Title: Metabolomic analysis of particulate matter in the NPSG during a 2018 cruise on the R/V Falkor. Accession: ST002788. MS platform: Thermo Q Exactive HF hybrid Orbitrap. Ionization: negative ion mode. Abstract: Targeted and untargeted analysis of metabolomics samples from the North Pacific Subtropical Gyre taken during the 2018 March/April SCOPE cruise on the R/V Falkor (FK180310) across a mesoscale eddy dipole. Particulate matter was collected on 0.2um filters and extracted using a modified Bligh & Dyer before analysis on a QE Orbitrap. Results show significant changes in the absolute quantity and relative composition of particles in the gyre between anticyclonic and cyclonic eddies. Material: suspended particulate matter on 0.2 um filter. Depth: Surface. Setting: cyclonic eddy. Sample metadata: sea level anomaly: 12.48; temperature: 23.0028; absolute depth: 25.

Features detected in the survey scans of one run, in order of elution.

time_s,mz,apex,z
455,186.078,2.5e5,-
455,113.060,1.3e5,-
455,103.039,1.1e5,-
456,284.268,1.6e5,-
456,235.119,1.4e5,-
456,80.929,1.2e5,-
456,271.119,9.8e4,-
458,244.083,3.5e5,-
458,227.352,2.3e5,-
458,144.975,1.1e5,-
459,284.733,1.9e5,-
460,160.842,3.2e5,-
461,134.981,2.7e5,-
461,302.683,2.0e5,-
461,178.843,2.0e5,-
461,158.844,1.6e5,-
461,84.008,1.5e5,-
461,143.920,1.3e5,-
461,121.028,1.2e5,-
461,78.905,1.1e5,-
461,254.882,2.6e5,-
461,148.961,1.9e5,-
461,119.034,1.5e5,-
462,394.818,1.6e5,-
463,155.999,1.7e5,-
463,317.161,1.5e5,-
463,61.009,1.5e5,-
463,61.005,1.5e5,-
463,121.040,8.7e4,-
464,180.066,1.9e5,-
465,392.820,5.0e5,-
465,298.687,2.7e5,-
465,185.154,1.2e5,-
466,60.967,6.6e5,-
466,61.017,4.3e5,-
466,61.027,2.3e5,-
466,80.929,1.1e5,-
466,101.034,9.8e4,-
467,142.962,1.8e5,-
467,60.978,1.5e5,-
469,333.156,1.5e5,-
470,190.974,1.4e5,-
470,315.145,1.2e5,-
471,245.103,1.6e5,-
471,101.023,1.1e5,-
471,346.872,1.0e5,-
472,253.093,4.6e5,-
472,133.984,2.7e5,-
472,61.027,2.2e5,-
472,226.761,1.4e5,-
473,222.765,5.4e5,-
473,122.035,2.5e5,-
473,201.113,2.1e5,-
473,271.119,1.2e5,-
473,65.013,6.3e5,-
473,92.024,5.8e5,-
473,82.040,5.2e5,-
473,68.013,5.1e5,-
473,136.051,3.9e5,-
473,148.051,3.8e5,-
473,81.045,3.5e5,-
473,131.035,3.5e5,-
473,186.078,2.7e5,-
473,111.055,2.7e5,-
473,133.051,2.6e5,-
473,124.051,2.2e5,-
473,98.024,2.1e5,-
473,60.974,2.1e5,-
473,61.010,2.0e5,-
473,138.066,1.8e5,-
473,111.019,1.6e5,-
473,348.870,1.4e5,-
473,172.062,1.3e5,-
473,291.145,1.0e5,-
474,60.870,6.4e5,-
474,224.763,4.2e5,-
474,61.998,1.5e5,-
474,187.061,1.3e5,-
474,133.040,1.1e5,-
474,137.940,9.2e4,-
474,213.089,7.8e4,-
474,125.899,7.5e4,-
475,65.997,2.9e5,-
475,118.040,2.7e5,-
475,110.035,2.1e5,-
475,108.019,1.8e5,-
475,255.736,1.3e5,-
475,136.076,9.5e4,-
476,220.767,2.7e5,-
477,259.732,3.7e5,-
477,275.114,1.3e5,-
477,298.686,7.7e4,-
478,171.067,3.5e5,-
478,163.062,2.9e5,-
478,107.024,2.6e5,-
478,147.067,2.4e5,-
478,261.729,1.7e5,-
478,198.078,1.6e5,-
478,146.035,1.5e5,-
479,257.734,2.9e5,-
